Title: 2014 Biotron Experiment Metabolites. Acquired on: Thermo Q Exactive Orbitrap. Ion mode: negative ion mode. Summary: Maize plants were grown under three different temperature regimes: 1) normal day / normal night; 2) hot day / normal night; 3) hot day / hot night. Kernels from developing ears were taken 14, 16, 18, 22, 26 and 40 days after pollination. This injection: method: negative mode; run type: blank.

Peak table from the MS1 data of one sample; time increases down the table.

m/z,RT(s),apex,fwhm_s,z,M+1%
100.933,829,6.3e4,25,-,-
123.056,829,1.7e4,5,-,-
381.226,829,4.7e4,6,1,26
160.935,829,2.7e4,28,-,-
96.960,830,9.7e4,2,-,-
112.954,831,3.3e4,3,-,-
140.986,831,1.2e5,3,-,-
426.026,831,3.3e4,8,-,-
401.004,831,2.4e4,7,-,-
791.531,831,1.7e4,8,-,-
416.338,831,1.7e4,4,-,-
96.960,832,8.2e4,2,-,-
113.011,832,1.6e4,11,-,-
142.981,832,7.2e4,1,-,-
399.007,832,5.9e4,6,-,-
113.017,832,3.1e4,7,-,-
343.025,832,2.1e4,7,-,-
477.024,833,1.2e5,7,-,-
363.031,833,7.8e4,8,1,18
271.227,833,2.9e4,4,-,-
222.077,833,5.4e4,5,-,-
112.953,834,3.0e4,3,-,-
478.026,834,2.8e4,6,-,-
412.036,834,2.7e4,7,-,-
361.167,834,1.9e5,6,1,19
429.154,834,5.5e4,5,1,18
545.970,834,1.7e4,4,-,-
126.020,834,1.6e4,2,-,-
142.982,835,7.5e4,2,-,-
485.179,835,3.4e4,21,-,-
497.141,835,2.0e4,5,-,-
533.182,835,1.7e4,3,-,-
367.215,835,2.5e4,5,-,-
318.952,835,1.8e4,5,-,-
140.986,835,1.3e5,3,-,-
326.187,835,4.0e4,17,-,-
113.018,835,3.2e4,2,-,-
285.207,835,2.8e4,15,-,-
393.171,835,2.6e4,16,-,-
295.184,835,2.6e4,5,-,-
254.917,835,1.8e4,4,-,-
267.196,837,3.6e4,6,-,-
96.960,837,8.2e4,5,-,-
146.966,837,2.4e4,47,-,-
139.015,837,1.7e4,2,-,-
140.986,838,1.3e5,3,-,-
89.024,838,1.3e5,8,-,-
96.960,838,9.1e4,2,-,-
98.024,838,3.1e4,55,-,-
377.194,838,1.8e4,5,-,-
111.020,838,1.2e5,66,1,4
309.207,838,1.1e5,6,1,21
134.036,839,1.8e4,2,-,-
112.972,839,5.4e4,14,-,-
240.911,839,1.7e4,7,-,-
87.008,840,1.2e5,17,-,-
96.960,840,9.6e4,16,-,-
243.196,841,8.6e4,5,-,-
144.977,841,3.7e4,9,-,-
112.953,841,3.0e4,4,-,-
379.209,841,4.9e4,6,1,24
165.041,841,4.1e4,6,-,-
297.243,842,1.2e5,14,1,22
825.575,842,2.7e4,44,-,-
244.200,842,1.6e4,2,-,-
411.985,842,7.6e4,10,-,-
373.070,842,3.8e4,7,1,27
299.222,842,1.9e4,5,-,-
89.024,842,1.4e5,8,-,-
140.986,842,1.4e5,27,-,-
233.154,842,1.3e5,5,1,20
641.122,842,3.6e4,6,-,-
114.990,843,1.1e5,148,-,-
365.230,843,2.5e4,4,-,-
134.047,843,2.3e4,70,-,-
615.122,843,1.9e4,4,-,-
412.987,843,1.8e4,5,-,-
377.061,843,2.1e4,7,-,-
767.264,843,1.8e4,7,1,32
142.982,844,1.0e5,13,-,-
375.066,844,2.1e4,7,-,-
642.123,844,1.8e4,3,-,-
111.020,844,1.2e5,7,1,4
258.134,844,1.6e4,5,-,-
271.228,845,3.3e4,3,-,-
225.149,845,4.5e4,4,-,-
115.015,845,1.7e4,6,-,-
267.160,845,1.4e5,5,1,18
144.977,845,4.5e4,7,-,-
257.131,846,7.7e4,5,-,-
83.036,846,3.4e4,162,-,-
259.128,846,2.8e4,3,-,-
241.181,846,2.4e4,5,-,-
153.019,847,1.6e4,2,-,-
113.017,848,3.1e4,5,-,-
393.172,848,2.6e4,9,-,-
349.206,848,2.4e4,6,-,-
113.011,848,1.8e4,22,-,-
109.041,848,1.7e4,9,-,-
187.098,848,2.0e4,6,-,-
